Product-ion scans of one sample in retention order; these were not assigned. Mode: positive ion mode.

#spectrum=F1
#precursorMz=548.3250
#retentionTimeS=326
#M/Z	Rel. Int.
102.0670	0.30
111.0730	0.12
124.0798	0.20
133.0850	1.00
134.0881	0.07
136.0742	0.07
137.0625	0.08
144.0759	0.60
146.0901	0.08
152.0556	0.16
155.0983	0.18
166.0887	0.21
177.1111	0.82
178.1153	0.10
182.0563	0.09
188.1010	0.12
196.0836	0.08
199.1026	0.08
210.1148	0.09
221.1365	0.21
232.1332	0.07
233.0694	0.07
240.1083	0.08
243.1542	0.08
245.1333	0.06
284.1376	0.08
287.1454	0.07
347.1649	0.06
349.1799	0.07
437.2274	0.12
481.2640	0.07
525.2842	0.08

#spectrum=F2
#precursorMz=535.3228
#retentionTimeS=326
#M/Z	Rel. Int.
102.0658	0.59
111.0721	0.25
117.0901	0.09
124.0787	0.44
129.1022	0.08
131.0684	0.12
133.0851	1.00
134.0942	0.15
137.0608	0.08
138.1310	0.09
144.0752	0.09
146.0934	0.24
147.0934	0.08
152.0623	0.09
155.0971	0.22
159.0891	0.15
160.0751	0.09
161.0675	0.09
164.1115	0.08
166.0888	0.09
175.0953	0.13
177.1103	0.47
178.1099	0.12
182.0557	0.08
188.0340	0.08
207.0599	0.08
221.1364	0.15
254.1351	0.08
263.1400	0.08
331.1735	0.08
360.9046	0.09
393.9727	0.08
398.8720	0.08
424.0168	0.08
463.2366	0.09
533.2894	0.12

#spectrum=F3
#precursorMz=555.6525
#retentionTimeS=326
#M/Z	Rel. Int.
102.0667	0.42
117.0903	0.07
124.0800	0.23
131.0693	0.19
133.0856	1.00
144.0775	0.41
146.0926	0.15
155.0954	0.11
160.0435	0.10
166.0872	0.27
168.1078	0.07
177.1119	0.55
178.1163	0.12
188.1027	0.16
190.1223	0.09
199.0940	0.07
210.1159	0.14
221.1384	0.13
265.1643	0.14
349.1838	0.07
393.2075	0.07
437.2360	0.13
481.2575	0.11
525.2838	0.09

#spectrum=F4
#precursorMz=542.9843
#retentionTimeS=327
#M/Z	Rel. Int.
102.0660	0.26
120.0976	0.13
120.8744	0.13
124.0820	0.16
130.0663	0.17
131.0669	0.15
133.0850	0.98
134.0916	0.13
138.0295	0.12
144.0770	0.45
146.0925	0.26
155.1012	0.27
157.0871	0.13
177.1117	1.00
187.0940	0.14
188.1029	0.26
199.0912	0.20
221.1381	0.18
226.0871	0.14
240.1710	0.12
243.1157	0.16
262.9434	0.14
265.1693	0.22
271.1058	0.13
279.1139	0.13
282.1274	0.13
324.8928	0.18
503.2227	0.13
525.2817	0.18
525.9427	0.13
531.3356	0.12

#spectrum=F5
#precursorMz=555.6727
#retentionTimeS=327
#M/Z	Rel. Int.
102.0670	0.41
113.0578	0.06
120.0795	0.12
124.0793	0.24
131.0680	0.05
133.0849	1.00
134.0894	0.10
138.0323	0.08
144.0762	0.26
146.0929	0.12
149.0853	0.07
155.0980	0.17
166.0861	0.10
168.1028	0.07
175.0948	0.09
177.1112	0.55
188.1022	0.07
190.0975	0.05
221.1373	0.17
232.1282	0.06
239.1510	0.05
349.1794	0.11
393.2080	0.06
437.2342	0.08
481.2585	0.05
523.2585	0.05
525.2897	0.06
551.3101	0.05

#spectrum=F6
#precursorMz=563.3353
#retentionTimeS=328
#M/Z	Rel. Int.
89.0576	0.08
102.0662	0.23
111.0743	0.10
122.0596	0.09
124.0791	0.28
130.0618	0.08
133.0850	1.00
139.0484	0.09
144.0764	0.44
146.0947	0.11
152.0585	0.14
155.0980	0.35
166.0885	0.32
174.0754	0.11
175.0923	0.14
177.1119	0.92
178.1157	0.12
188.1017	0.25
196.0845	0.09
199.1212	0.13
210.1213	0.11
221.1372	0.22
232.1251	0.15
243.1187	0.09
254.1402	0.11
284.1428	0.09
419.2210	0.11
435.2176	0.09

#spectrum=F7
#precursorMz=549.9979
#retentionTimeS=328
#M/Z	Rel. Int.
102.0674	0.88
110.0817	0.08
110.1025	0.07
111.0728	0.14
122.0596	0.07
124.0814	0.30
129.1039	0.08
129.1362	0.07
131.0452	0.12
133.0553	0.08
133.0848	1.00
133.1137	0.17
134.0885	0.18
136.0759	0.12
137.0608	0.07
144.0741	0.16
144.9317	0.08
146.0934	0.27
147.0958	0.07
155.0990	0.20
164.1039	0.07
165.1001	0.07
166.0886	0.08
168.1093	0.13
175.0978	0.11
177.1116	0.53
178.1147	0.11
179.0004	0.07
191.1047	0.07
210.1030	0.09
221.1418	0.16
243.1471	0.07
277.1151	0.08
438.2266	0.07
479.2274	0.07
516.2829	0.09

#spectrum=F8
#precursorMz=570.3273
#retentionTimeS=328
#M/Z	Rel. Int.
102.0674	0.32
124.0811	0.22
133.0846	1.00
134.0872	0.10
138.0298	0.16
144.0755	0.68
146.0937	0.19
147.0403	0.10
152.0616	0.11
155.1001	0.15
161.0649	0.12
166.0885	0.57
174.0717	0.14
177.1113	0.83
178.1148	0.15
182.0561	0.16
188.1012	0.26
190.1167	0.14
196.0877	0.14
221.1368	0.28
232.1318	0.12
287.1469	0.09
321.1310	0.12
349.1801	0.15
393.2068	0.13
481.2616	0.12
515.2621	0.10
525.2859	0.12

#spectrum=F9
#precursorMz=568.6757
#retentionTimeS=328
#M/Z	Rel. Int.
102.0671	0.22
113.0595	0.05
124.0790	0.18
131.0699	0.07
133.0850	1.00
137.0622	0.06
138.0332	0.06
144.0753	0.26
146.0936	0.14
155.0972	0.11
160.0501	0.06
166.0880	0.21
177.1116	0.39
182.0594	0.06
188.1040	0.16
210.1142	0.09
221.1363	0.13
250.1141	0.06
265.1637	0.05
305.1583	0.05
309.1916	0.05
349.1849	0.07
359.1772	0.06
375.1995	0.06
393.2101	0.07
419.2182	0.07
437.2324	0.06
463.2589	0.05
479.2441	0.06
525.2880	0.08

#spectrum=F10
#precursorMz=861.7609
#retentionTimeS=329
#M/Z	Rel. Int.
102.0574	0.16
104.0524	0.16
110.0710	0.98
120.0795	0.89
129.1016	0.60
130.0853	0.35
136.0756	0.81
147.1110	0.48
157.0963	0.49
166.0860	0.19
171.1104	0.24
181.1050	0.34
183.1481	0.16
185.0917	0.28
199.1053	0.17
209.1026	0.40
230.1496	0.32
248.1597	1.00
249.1617	0.23
256.1296	0.16
266.1230	0.27
282.1405	0.30
305.0953	0.16
329.1495	0.16
337.1600	0.22
337.1971	0.94
338.2011	0.23
349.2060	0.28
365.1907	0.81
408.2354	0.24
436.2307	0.52
446.2595	0.78
465.1269	0.19
493.2491	0.16
786.0523	0.21
861.7623	0.96

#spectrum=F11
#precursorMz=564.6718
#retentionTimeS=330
#M/Z	Rel. Int.
89.0576	0.06
102.0671	0.41
113.0637	0.09
115.0770	0.07
117.0942	0.09
124.0805	0.36
129.1069	0.06
130.0845	0.06
131.0696	0.15
133.0853	1.00
144.0787	0.06
146.0634	0.06
146.0924	0.21
155.0973	0.16
161.1180	0.08
166.0918	0.09
168.1043	0.19
171.1500	0.06
175.0987	0.10
176.0896	0.06
177.1109	0.53
178.1129	0.16
178.1424	0.07
192.0566	0.06
195.1239	0.06
199.1263	0.06
221.1398	0.18
222.1373	0.08
233.0664	0.07
243.1468	0.06
287.9466	0.06
330.9545	0.06
331.2206	0.06
444.8929	0.06
471.7636	0.06

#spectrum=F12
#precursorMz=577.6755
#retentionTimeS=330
#M/Z	Rel. Int.
102.0662	0.13
124.0805	0.20
129.1017	0.12
133.0862	1.00
135.1015	0.12
144.0762	0.30
146.0936	0.35
152.0571	0.09
155.0983	0.13
159.0919	0.08
165.9911	0.06
166.0896	0.33
174.0734	0.14
177.1108	0.56
188.1032	0.25
203.1287	0.08
209.0980	0.07
210.1177	0.11
219.1206	0.07
221.1372	0.22
232.1255	0.08
239.1498	0.07
251.0794	0.07
265.1641	0.07
347.1627	0.06
437.2224	0.06
507.2761	0.07
516.2778	0.07
551.3015	0.07
568.6897	0.06

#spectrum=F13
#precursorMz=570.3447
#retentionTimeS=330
#M/Z	Rel. Int.
102.0662	0.44
120.0821	0.08
124.0799	0.47
131.0696	0.16
133.0856	1.00
134.0899	0.11
136.0608	0.12
144.0771	0.27
146.0938	0.25
155.0970	0.22
164.1014	0.08
166.0896	0.18
177.1110	0.82
178.1148	0.08
181.0888	0.08
185.0979	0.08
188.1025	0.20
199.1242	0.08
212.1257	0.09
217.0895	0.08
221.1372	0.29
223.0310	0.08
223.1548	0.12
254.1189	0.09
256.1024	0.09
259.1116	0.09
283.1740	0.08
324.0800	0.10
349.1780	0.10
393.2074	0.16
485.7550	0.08
496.5654	0.09
525.2761	0.12

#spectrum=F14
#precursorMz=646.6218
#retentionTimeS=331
#M/Z	Rel. Int.
102.0623	0.11
110.0789	0.58
120.0891	0.51
129.1109	0.24
130.0947	0.11
136.0853	1.00
147.1233	0.22
171.1251	0.13
173.1042	0.11
181.1149	0.15
199.1202	0.13
201.1005	0.18
209.1192	0.23
221.1075	0.11
230.1642	0.10
248.1322	0.12
248.1780	0.50
266.1440	0.32
269.1429	0.15
282.1647	0.12
337.1863	0.14
337.2212	0.28
349.2314	0.17
365.2187	0.24
379.2130	0.11
382.2353	0.11
395.1958	0.09
408.2627	0.15
428.2801	0.10
436.2625	0.16
446.2923	0.42
447.2948	0.13
493.2867	0.15
523.2593	0.11
594.3445	0.11
622.3388	0.29

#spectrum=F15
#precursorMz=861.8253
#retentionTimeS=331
#M/Z	Rel. Int.
104.0592	0.29
110.0792	0.98
120.0883	0.80
129.1111	0.93
130.0970	0.48
136.0855	0.55
147.1237	0.24
164.1310	0.25
166.0973	0.42
171.1236	0.28
181.1178	0.24
185.1064	0.37
209.1177	0.57
228.1492	0.23
248.1791	0.74
266.1434	0.41
305.1226	0.21
329.2090	0.19
337.1876	0.38
337.2236	0.97
338.2265	0.22
349.2297	0.37
359.2171	0.23
365.2188	0.96
408.2633	0.37
428.2812	0.35
436.2625	0.63
437.2615	0.23
446.2911	1.00
447.2930	0.33
465.1650	0.26
593.3690	0.20
622.3406	0.30
786.1157	0.21
786.4477	0.26
861.8245	0.77

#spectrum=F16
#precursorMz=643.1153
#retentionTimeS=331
#M/Z	Rel. Int.
102.0615	0.14
110.0791	0.57
120.0890	0.55
129.0741	0.14
129.1107	0.21
130.0952	0.13
136.0852	1.00
147.1231	0.28
171.1245	0.22
173.1040	0.18
181.1153	0.18
185.1043	0.11
199.1215	0.13
201.0999	0.18
209.1178	0.26
230.1664	0.21
248.1308	0.17
248.1775	0.55
258.1250	0.11
266.1429	0.28
282.1650	0.18
337.1863	0.14
337.2223	0.33
349.2330	0.19
365.2185	0.26
372.2033	0.16
381.1779	0.24
408.2645	0.13
436.2597	0.20
446.2936	0.70
447.2941	0.14
493.2875	0.15
593.3715	0.16
608.3224	0.26
609.3226	0.16
622.3364	0.18

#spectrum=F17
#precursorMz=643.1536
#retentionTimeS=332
#M/Z	Rel. Int.
102.0672	0.14
110.0852	0.48
119.0639	0.11
120.0959	0.55
129.1179	0.21
130.1030	0.23
136.0927	1.00
147.1310	0.32
155.1019	0.11
157.1185	0.11
157.1538	0.10
171.1342	0.16
173.1138	0.17
181.1255	0.25
201.1125	0.15
207.1394	0.11
209.1300	0.24
230.1780	0.15
248.1467	0.15
248.1918	0.48
249.1930	0.11
266.1584	0.24
269.1586	0.14
282.1809	0.17
337.2038	0.12
337.2411	0.34
349.2513	0.16
365.2393	0.24
372.2248	0.26
381.2012	0.17
408.2869	0.13
428.3021	0.13
436.2832	0.22
446.3172	0.69
509.2753	0.15
608.3557	0.38

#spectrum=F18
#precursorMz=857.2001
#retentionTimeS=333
#M/Z	Rel. Int.
110.0852	1.00
120.0947	0.71
129.1176	0.71
130.1042	0.25
136.0925	0.38
147.1308	0.34
155.0995	0.19
157.1166	0.62
171.1346	0.24
181.1291	0.26
185.1143	0.23
199.1339	0.27
209.1273	0.90
230.1777	0.30
248.1926	0.59
249.1943	0.27
260.1362	0.37
266.1588	0.31
282.1802	0.25
308.2138	0.18
337.2046	0.22
337.2404	0.75
338.2438	0.28
349.2546	0.26
359.2401	0.27
365.2403	0.79
381.1994	0.19
408.2810	0.31
428.3058	0.22
436.2857	0.84
437.2883	0.33
446.3148	0.95
447.3186	0.21
608.3555	0.19
781.4797	0.20
857.1970	0.96

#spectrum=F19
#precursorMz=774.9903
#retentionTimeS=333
#M/Z	Rel. Int.
110.0848	0.45
120.0954	0.42
129.1177	0.40
130.0796	0.47
132.0961	0.23
136.0927	0.78
141.1211	0.18
143.0981	0.18
147.1334	0.23
159.1112	1.00
169.1555	0.20
170.0820	0.15
186.1458	0.17
187.0925	0.20
197.1524	0.15
212.1667	0.19
226.1886	0.15
230.1554	0.15
248.1916	0.52
260.1195	0.14
266.1636	0.16
330.2254	0.19
339.2740	0.14
349.2434	0.19
372.2559	0.18
390.2691	0.21
394.2383	0.14
403.2157	0.15
439.7927	0.28
440.2939	0.19
446.3200	0.51
466.3415	0.14
568.3505	0.17
613.4257	0.15
635.9032	0.17
641.4042	0.20

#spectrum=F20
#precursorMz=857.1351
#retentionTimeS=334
#M/Z	Rel. Int.
104.0577	0.26
110.0759	0.59
120.0859	0.60
129.1092	0.60
130.0916	0.41
136.0797	0.32
136.1009	0.20
147.1196	0.24
155.0908	0.18
157.1033	0.30
173.0697	0.20
181.1130	0.23
182.1207	0.18
185.1007	0.24
209.1130	0.33
228.1462	0.26
230.1602	0.21
237.1320	0.18
245.1430	0.23
248.1725	0.77
258.1212	0.17
266.1369	0.24
282.1571	0.30
296.1755	0.17
312.1968	0.19
335.1956	0.19
337.1751	0.20
337.2136	0.51
365.2119	0.62
366.2169	0.21
381.1755	0.20
386.2286	0.19
408.2572	0.30
436.2509	0.57
446.2846	1.00
857.1382	0.53

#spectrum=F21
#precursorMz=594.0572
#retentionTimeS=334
#M/Z	Rel. Int.
45.9091	0.09
102.0746	0.37
111.0804	0.08
113.0651	0.16
117.0996	0.14
120.0869	0.13
124.0856	0.25
125.0892	0.08
129.1126	0.08
133.0934	1.00
136.0857	0.09
137.0754	0.09
144.0855	0.10
146.1004	0.17
149.0948	0.10
155.1093	0.19
158.0757	0.08
158.1007	0.08
159.1296	0.09
164.1104	0.09
175.1121	0.10
177.1206	0.39
178.0992	0.08
178.1266	0.10
183.8726	0.08
187.1486	0.08
189.0925	0.08
221.1544	0.15
240.1104	0.10
249.1306	0.08
262.1430	0.08
314.2152	0.08
342.1827	0.09
347.6686	0.08
522.2448	0.09
549.3391	0.08

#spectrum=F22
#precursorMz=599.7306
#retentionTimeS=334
#M/Z	Rel. Int.
102.0714	0.32
110.0752	0.22
111.0765	0.12
114.0616	0.14
124.0837	0.22
133.0916	1.00
136.0829	0.14
144.0861	0.39
150.0965	0.12
151.0624	0.13
155.1084	0.13
158.0932	0.17
164.1104	0.12
165.1051	0.15
166.0964	0.28
168.1118	0.13
169.1059	0.14
175.1010	0.21
177.1215	0.63
180.1130	0.12
183.1214	0.12
188.1111	0.14
208.1167	0.12
210.1203	0.13
215.1427	0.15
221.1487	0.26
225.1292	0.12
250.9932	0.13
255.0976	0.14
283.1188	0.12
315.1964	0.13
361.0341	0.13
384.2388	0.17
393.2372	0.16
483.3051	0.22
547.5655	0.16

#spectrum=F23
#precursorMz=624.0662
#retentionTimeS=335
#M/Z	Rel. Int.
393.9914	0.03
413.9979	0.02
456.0127	0.02
476.0178	0.02
478.0151	0.04
540.0343	0.11
558.0449	0.03
622.0634	1.00
624.0660	0.02

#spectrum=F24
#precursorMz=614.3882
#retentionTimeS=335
#M/Z	Rel. Int.
102.0744	0.31
124.0858	0.40
129.1091	0.24
131.0793	0.11
133.0920	1.00
136.0869	0.11
144.0835	0.41
146.0996	0.25
154.0627	0.14
155.1048	0.09
159.1024	0.18
161.0487	0.10
164.1028	0.09
165.0872	0.10
166.0967	0.30
175.1041	0.23
176.1138	0.12
177.1205	0.93
178.1237	0.09
188.1122	0.14
190.1272	0.15
198.1478	0.09
199.1367	0.26
206.0315	0.10
221.1492	0.19
240.1463	0.11
279.6942	0.09
341.8959	0.09
382.7362	0.11
393.2176	0.14
481.2912	0.12
485.1729	0.11
493.3245	0.09
523.2946	0.11
558.0456	0.09
614.3830	0.11

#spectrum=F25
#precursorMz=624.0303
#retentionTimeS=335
#M/Z	Rel. Int.
393.9698	0.03
455.9855	0.03
475.9929	0.03
477.9877	0.05
540.0051	0.11
558.0154	0.04
622.0288	1.00
624.0313	0.02

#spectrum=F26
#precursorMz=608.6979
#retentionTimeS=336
#M/Z	Rel. Int.
102.0682	0.53
120.0823	0.10
124.0787	0.46
125.0845	0.11
127.1000	0.12
129.1016	0.28
132.0757	0.10
133.0852	1.00
139.0864	0.10
144.0750	0.11
146.0936	0.75
151.1322	0.11
152.0605	0.10
155.0990	0.19
166.0903	0.11
175.0922	0.20
177.1106	0.61
178.1115	0.11
181.0967	0.11
187.0729	0.11
188.1293	0.11
201.1148	0.13
256.1321	0.12
298.1372	0.10
313.2682	0.14
316.9732	0.10
352.1931	0.10
365.0551	0.10
397.2105	0.10
429.2802	0.11
460.7498	0.10
479.2359	0.11
483.2563	0.10
497.0391	0.10
526.3073	0.10
590.3557	0.12

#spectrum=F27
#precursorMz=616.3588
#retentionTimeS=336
#M/Z	Rel. Int.
110.0691	0.23
111.0703	0.20
120.0812	0.65
124.0787	0.31
125.0689	0.20
129.1012	0.31
130.0662	0.43
131.0702	0.35
133.0856	1.00
141.1092	0.40
146.0956	0.38
155.0972	0.20
155.1169	0.27
159.0901	0.45
160.0926	0.42
170.0604	0.20
177.1110	0.23
181.0921	0.24
212.1364	0.32
226.1259	0.22
233.1319	0.22
253.0904	0.20
259.1132	0.23
264.1760	0.20
283.1716	0.30
300.9755	0.23
316.1444	0.24
343.1222	0.20
470.2710	0.27
475.9865	0.34
477.9845	0.29
525.2862	0.22
527.2973	0.24
540.0047	0.28
547.2281	0.28
596.9617	0.20

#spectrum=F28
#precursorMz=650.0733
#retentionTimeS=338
#M/Z	Rel. Int.
102.0532	0.29
110.0707	0.30
120.0786	0.69
129.1009	0.60
133.0845	0.69
136.0738	0.77
138.0656	0.29
144.1025	0.25
146.0705	0.24
146.0921	0.22
155.1007	0.21
159.0886	0.25
161.1271	0.28
171.1186	0.25
177.1099	1.00
179.1678	0.21
196.0805	0.28
201.1190	0.33
209.1014	0.74
221.1013	0.26
221.1370	0.22
223.0695	0.20
227.0984	0.24
262.1752	0.31
267.1274	0.22
282.1448	0.36
283.1497	0.27
339.2295	0.26
349.1975	0.28
408.2291	0.27
435.2230	0.21
437.2277	0.23
446.2548	0.20
493.2432	0.28
621.3123	0.21
625.7806	0.21

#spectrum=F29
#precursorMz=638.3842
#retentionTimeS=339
#M/Z	Rel. Int.
102.0460	0.17
102.0657	0.46
103.0525	0.14
113.0586	0.14
120.0808	0.20
124.0785	0.21
129.1017	0.41
131.0679	0.19
133.0850	1.00
144.0776	0.22
146.0490	0.14
146.0940	0.21
151.0394	0.13
155.1013	0.16
159.0927	0.17
168.1098	0.43
173.0876	0.19
175.1202	0.14
177.1125	0.53
188.1035	0.14
199.1246	0.15
211.1530	0.14
213.0881	0.17
221.1337	0.21
225.0870	0.14
226.1542	0.17
232.1467	0.14
237.1296	0.14
257.1098	0.15
284.1410	0.15
295.1964	0.14
301.2136	0.16
371.1227	0.14
523.2976	0.14
602.0245	0.51
618.8389	0.14

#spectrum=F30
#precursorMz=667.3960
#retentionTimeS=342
#M/Z	Rel. Int.
102.0667	0.09
110.0705	0.04
124.0803	0.05
129.1019	0.06
130.0472	0.07
133.0854	0.13
136.0764	0.09
146.0926	0.05
159.0851	0.04
161.0777	0.05
164.1243	0.06
169.0708	0.05
195.0877	0.06
201.1195	0.05
226.1624	0.06
238.1270	0.06
242.1560	0.05
274.1582	0.05
353.0332	0.05
360.7462	0.05
372.1784	0.06
389.2094	0.05
417.1238	0.05
434.4524	0.05
467.2842	0.06
477.9892	0.09
539.9998	0.07
565.7924	0.05
565.9816	0.05
591.3290	0.05
602.0136	0.07
622.0257	1.00
622.1076	0.09
623.0302	0.20
624.0330	0.06
627.8216	0.05

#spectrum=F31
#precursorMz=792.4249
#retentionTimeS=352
#M/Z	Rel. Int.
78.9957	0.23
101.0764	0.33
120.0822	0.45
129.1003	1.00
130.0646	0.22
136.0746	0.42
145.0968	0.19
159.0887	0.32
173.0587	0.29
186.0862	0.26
223.0161	0.24
225.1228	0.25
240.1348	0.24
252.1079	0.19
265.1440	0.19
266.1180	0.26
292.1237	0.33
308.1631	0.20
313.1541	0.26
327.1979	0.22
338.6759	0.21
427.2769	0.20
442.2247	0.23
511.7619	0.23
540.0129	0.31
541.2618	0.20
575.6597	0.22
584.2427	0.23
622.0287	0.20
709.9155	0.30
711.9201	0.39
728.9509	0.21
729.3911	0.21
729.9333	0.54
731.9260	0.21
758.0224	0.22

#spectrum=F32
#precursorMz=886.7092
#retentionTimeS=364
#M/Z	Rel. Int.
120.0795	0.21
129.1018	0.22
136.0757	0.46
159.0912	0.33
174.0565	0.18
185.0936	0.24
195.0719	0.17
199.1431	0.18
199.1803	1.00
200.1413	0.19
213.0863	0.29
224.1040	0.17
226.1142	0.32
226.1528	0.29
227.1741	0.86
235.1074	0.23
235.1415	0.26
240.1362	0.20
256.1405	0.30
268.1715	0.17
284.1259	0.38
326.2431	0.42
327.2475	0.30
355.1945	0.27
358.1853	0.18
426.3128	0.20
471.3275	0.31
475.2875	0.18
489.3165	0.18
578.3105	0.24
578.8135	0.26
579.3080	0.28
622.9897	0.19
628.8350	0.20
642.3933	0.20
831.8682	0.18

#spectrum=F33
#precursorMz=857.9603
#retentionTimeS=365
#M/Z	Rel. Int.
102.0519	0.20
104.0524	0.25
110.0713	0.45
111.0934	0.18
120.0798	0.54
129.1024	0.48
136.0717	0.31
155.0818	0.23
159.0893	0.29
169.0959	0.35
169.1328	0.19
181.0952	0.18
183.1167	0.24
201.1212	0.37
213.1537	0.16
215.1055	0.19
216.1358	0.19
223.1547	0.16
227.1004	0.17
229.1175	0.29
232.1131	0.17
233.1629	0.17
244.1273	0.20
244.1597	0.19
251.1490	0.20
262.1277	0.19
270.1455	0.18
280.1404	1.00
298.1407	0.25
357.1647	0.18
359.1170	0.17
360.1523	0.17
393.2239	0.36
500.7334	0.18
529.2306	0.18
691.3798	0.16

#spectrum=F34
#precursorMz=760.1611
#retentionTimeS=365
#M/Z	Rel. Int.
102.0521	0.24
110.0708	0.39
119.0482	0.22
120.0804	0.63
129.0663	0.23
129.1005	1.00
130.0644	0.28
132.0986	0.25
136.0755	0.92
141.0998	0.41
159.0919	0.55
160.0917	0.29
166.0608	0.31
187.1247	0.24
189.0856	0.24
209.1006	0.24
209.1427	0.25
219.0798	0.25
220.1068	0.43
231.1166	0.27
237.1353	0.59
249.1221	0.33
256.1416	0.41
268.1404	0.27
277.1150	0.23
298.1384	0.43
349.1888	0.25
350.2203	0.46
352.1957	0.22
394.1938	0.22
417.7104	0.23
418.2161	0.26
450.2393	0.23
639.8068	0.24
654.3464	0.33
737.3716	0.44

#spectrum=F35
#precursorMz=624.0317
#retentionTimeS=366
#M/Z	Rel. Int.
393.9695	0.04
455.9857	0.02
475.9917	0.03
477.9886	0.05
540.0043	0.13
558.0152	0.04
622.0289	1.00
624.0340	0.02

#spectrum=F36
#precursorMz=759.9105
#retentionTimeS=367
#M/Z	Rel. Int.
101.0701	0.27
110.0701	0.58
120.0793	0.45
129.1014	0.75
130.0642	0.41
132.0767	0.26
136.0755	1.00
141.1007	0.29
159.0903	0.67
160.0918	0.26
166.0572	0.46
169.1292	0.25
170.0667	0.39
173.1262	0.28
197.1289	0.50
201.1204	0.34
209.1390	0.29
215.1375	0.25
227.1048	0.48
233.1640	0.40
237.1312	0.76
245.0732	0.33
270.1445	0.44
298.1336	0.25
350.2184	0.50
357.1684	0.25
372.1766	0.25
449.2443	0.25
451.2621	0.25
501.2785	0.26
551.2806	0.31
622.0203	0.31
638.3202	0.31
646.3430	0.30
737.3748	0.28
753.5855	0.25

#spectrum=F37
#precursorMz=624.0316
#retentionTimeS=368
#M/Z	Rel. Int.
393.9695	0.03
413.9748	0.02
415.9723	0.02
455.9863	0.03
475.9920	0.03
477.9879	0.05
540.0049	0.12
558.0151	0.04
622.0286	1.00
624.0316	0.02

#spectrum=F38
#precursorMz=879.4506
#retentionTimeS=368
#M/Z	Rel. Int.
110.0718	0.53
120.0781	0.46
129.1032	0.44
130.0641	0.32
143.1263	0.21
155.0841	0.26
159.0911	1.00
169.0966	0.23
169.1325	0.28
171.1135	0.28
199.1068	0.29
203.0975	0.24
207.1129	0.21
215.1380	0.25
220.9579	0.24
226.0793	0.25
257.1272	0.25
260.1082	0.28
281.0101	0.24
289.1182	0.20
298.1133	0.21
299.1319	0.20
310.1625	0.22
318.1828	0.25
324.2053	0.23
338.1312	0.27
357.1759	0.19
511.2811	0.27
512.2344	0.26
553.3227	0.21
581.3110	0.36
622.0295	0.21
643.7164	0.22
663.8387	0.21
758.3892	0.24
839.5118	0.20

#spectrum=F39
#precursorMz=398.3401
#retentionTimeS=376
#M/Z	Rel. Int.
98.0946	0.03
115.9598	0.11
116.9748	0.02
117.9831	0.02
133.9694	0.02
160.9994	0.02
175.0465	0.02
182.9633	0.02
186.9642	0.03
204.8889	0.02
212.9151	0.02
220.9873	0.02
226.9127	0.02
227.9299	0.02
229.9259	0.02
247.9295	0.05
247.9841	0.03
260.9279	0.02
269.9353	0.04
277.9709	0.02
284.1609	0.02
293.9749	0.02
297.9828	0.03
313.9335	0.02
321.9543	0.02
330.8169	0.02
336.1310	0.02
339.9883	0.02
352.9396	0.02
357.2283	0.02
393.9815	0.03
398.3396	1.00

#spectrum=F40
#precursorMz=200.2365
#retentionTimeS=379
#M/Z	Rel. Int.
96.9358	0.21
107.0475	0.05
113.9589	0.08
117.9382	0.11
122.9504	0.09
123.0767	0.09
127.9800	0.08
128.0723	0.08
133.0348	0.12
135.9832	0.11
152.9829	0.13
153.0173	0.06
156.0343	0.09
156.9768	0.12
159.9670	0.08
160.0701	0.07
184.0323	0.06
197.0694	0.08
200.2362	1.00

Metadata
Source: Homo sapiens
Acquired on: maXis
Material: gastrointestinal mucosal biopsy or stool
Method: aqueous extract, maXis
Title: Human dataset
Keywords: Human, Gastrointestinal tract
